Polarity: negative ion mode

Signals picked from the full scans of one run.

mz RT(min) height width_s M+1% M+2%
189.846 10.42 6.6e0 4 - -
678.593 10.42 6.1e0 8 - -
262.814 10.44 3.0e1 8 - -
140.895 10.44 2.9e1 23 - -
301.768 10.44 1.7e1 12 - -
243.850 10.46 1.5e1 9 - -
306.770 10.47 2.9e1 11 - -
496.703 10.47 1.7e1 10 - -
444.706 10.47 1.3e1 9 - -
591.615 10.47 6.9e0 9 - -
305.773 10.49 2.6e1 21 - -
187.877 10.49 1.3e1 10 - -
488.767 10.49 1.3e1 7 - -
102.966 10.49 1.2e1 4 - -
596.639 10.49 9.1e0 6 - -
504.711 10.49 8.1e0 11 - -
174.858 10.51 3.4e1 28 - -
304.775 10.51 3.3e1 22 - -
307.774 10.51 3.0e1 32 - -
318.744 10.51 1.9e1 6 - -
623.603 10.51 1.3e1 12 - -
241.857 10.53 8.1e0 12 - -
260.811 10.54 2.9e1 10 - -
308.771 10.54 2.8e1 16 - -
117.924 10.54 1.9e1 6 - -
247.806 10.54 8.1e0 10 - -
364.715 10.56 1.5e1 6 - -
171.880 10.56 9.1e0 7 - -
204.881 10.58 2.5e1 13 - -
301.779 10.58 1.5e1 17 - -
236.858 10.58 1.5e1 9 - -
430.786 10.58 1.4e1 26 - -
148.900 10.59 2.7e1 6 - -
190.886 10.59 1.9e1 6 - -
238.857 10.59 1.7e1 8 - -
214.826 10.59 1.0e1 8 - -
180.940 10.59 1.0e1 9 - -
378.695 10.59 6.1e0 5 - -
261.810 10.61 1.9e1 9 - -
316.859 10.61 1.7e1 10 - -
